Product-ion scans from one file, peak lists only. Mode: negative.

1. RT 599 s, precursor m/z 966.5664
78.9586:283 96.9694:999 176.9368:160 194.9469:59 224.8596:46 288.2886:54 307.2636:80 325.3803:44 550.4946:56 775.3657:48

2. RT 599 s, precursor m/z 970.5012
78.9587:85 96.9695:186 198.9179:105 216.9285:38 305.2488:999 464.3160:117 685.3496:26 752.5630:376 871.0453:27 872.5253:161

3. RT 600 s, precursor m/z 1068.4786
78.9584:92 96.9695:269 198.9173:87 216.9274:351 260.1763:43 305.2490:999 448.3911:41 464.3159:171 752.5623:511 872.5175:557

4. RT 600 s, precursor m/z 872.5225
96.9694:76 174.9953:36 281.2493:62 305.2483:999 313.6756:35 464.3124:72 472.9055:31 509.3106:36 530.8570:39 752.5644:270

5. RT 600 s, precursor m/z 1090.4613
96.9696:279 198.9188:205 216.9291:136 300.8662:99 305.2482:999 318.8768:108 464.3147:111 752.5621:338 872.5217:102 974.4653:226

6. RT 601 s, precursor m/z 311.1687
183.0122:22 311.1688:999

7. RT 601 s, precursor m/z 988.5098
78.9587:111 84.1123:81 96.9696:322 198.9171:133 216.9294:107 283.2647:173 307.2643:999 323.8488:93 770.5690:585 890.5342:137

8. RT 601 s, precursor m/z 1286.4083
96.9692:143 300.8665:474 305.2490:828 318.8783:888 336.8849:999 529.9048:150 752.5564:831 872.5266:168 974.4761:681 992.4810:514

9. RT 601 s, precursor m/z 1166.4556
96.9695:186 216.9281:999 301.3213:131 305.2483:556 314.9034:148 752.5638:597 872.5219:960 927.9949:127 934.1099:121 1160.1940:128

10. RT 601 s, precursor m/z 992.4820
78.9586:59 96.9695:293 110.1100:67 198.1585:76 305.2495:999 475.1592:64 572.5748:71 587.0550:70 752.5641:285

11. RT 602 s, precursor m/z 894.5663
96.9694:190 279.2319:275 281.2481:252 307.2642:999 309.2802:217 335.2962:71 337.3105:204 365.3404:87 796.5818:362 835.0641:62

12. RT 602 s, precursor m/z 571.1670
300.8676:21 473.1901:999 474.1913:76

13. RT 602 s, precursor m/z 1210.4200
96.9696:224 291.2133:179 292.8307:191 305.2497:999 335.1331:188 350.2805:215 366.4513:218 890.0970:221 918.1749:191

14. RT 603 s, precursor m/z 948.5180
105.0802:195 284.9452:217 305.2486:999 435.7939:221 719.9305:212 752.5612:749

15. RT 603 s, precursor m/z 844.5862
63.0619:43 71.9527:43 78.9586:348 96.9696:999 194.7959:52

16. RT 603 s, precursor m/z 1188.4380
96.9695:321 152.9960:999 216.9278:189 279.2329:178 300.8646:199 305.2487:733 318.8760:606 752.5643:288 974.4670:210 1044.2666:189

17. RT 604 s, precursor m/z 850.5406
78.9586:23 96.9695:33 196.0383:24 305.2487:999 306.2526:36 446.3052:44 464.3147:113 752.5625:258 753.5677:21

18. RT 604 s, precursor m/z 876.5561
87.9010:161 118.1452:143 167.9783:168 305.2487:999 331.2636:683 333.2800:226 550.9799:207 778.5787:366

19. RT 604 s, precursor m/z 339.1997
51.9087:16 93.1153:20 96.9693:24 144.9314:17 301.8304:22 339.1999:999

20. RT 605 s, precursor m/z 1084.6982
78.9587:704 96.9696:999 182.9419:149 198.9194:162 330.2508:150 602.5772:195 643.3776:163 731.4115:153 907.7510:173 1056.7792:170

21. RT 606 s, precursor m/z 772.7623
216.9280:250 271.0747:216 424.7973:428 442.8073:899 460.8155:999 478.8286:368 535.8929:209 576.8062:220

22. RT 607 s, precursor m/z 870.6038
78.9587:303 96.9696:999 224.8498:36 377.7306:34 460.8168:51 478.8253:44 601.7292:41 673.7248:43 798.6122:43 851.3282:36

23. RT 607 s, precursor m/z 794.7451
61.0932:613 435.0157:795 526.7389:834 544.7558:999

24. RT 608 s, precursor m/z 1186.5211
96.9694:345 176.9360:90 194.9465:75 198.9180:311 199.1587:55 216.9284:999 885.1702:76 1094.9706:80

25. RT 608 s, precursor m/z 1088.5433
78.9587:280 94.9660:67 96.9695:537 198.9180:789 216.9291:999 567.9201:88

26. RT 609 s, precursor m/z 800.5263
96.9698:25 255.2327:999 256.2361:23 464.3107:37 683.2272:23 702.5452:143 747.6867:21

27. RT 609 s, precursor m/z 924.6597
78.9587:350 96.9695:999 111.9751:26 137.0951:27 156.9439:26 301.1924:29 345.7481:27 484.1538:28 710.0437:29 743.3357:29

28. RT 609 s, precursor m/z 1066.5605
78.9587:356 89.9788:67 96.9695:999 138.1053:68 176.9362:222 194.9462:80 281.2460:76 728.5593:76 870.6031:92 1048.8923:67

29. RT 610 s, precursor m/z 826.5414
78.9585:36 96.9698:36 255.2316:48 281.2484:999 309.2806:893 418.2743:30 436.2800:34 446.3058:30 464.3139:95 728.5621:449

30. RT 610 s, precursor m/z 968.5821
78.9587:266 96.9695:999 176.9360:103 194.9462:114 281.2496:171 478.8340:55 576.7974:107 854.3317:58 888.1051:75 941.8533:57

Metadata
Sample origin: Homo sapiens
Acquired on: Thermo Q Exactive Orbitrap
Study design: Lipidomics of LNCaP AI prostate cancer cells, with THEM6 knockout clones studied against control cells. Runs are labelled T0, T1 and T7 across three independent experiments, and in positive and negative polarity.
Material: LNCaP AI cells
Method: negative polarity, reversed-phase C18
Extract: butanol-methanol (1:1)
Strain: LNCaP AI
Sample: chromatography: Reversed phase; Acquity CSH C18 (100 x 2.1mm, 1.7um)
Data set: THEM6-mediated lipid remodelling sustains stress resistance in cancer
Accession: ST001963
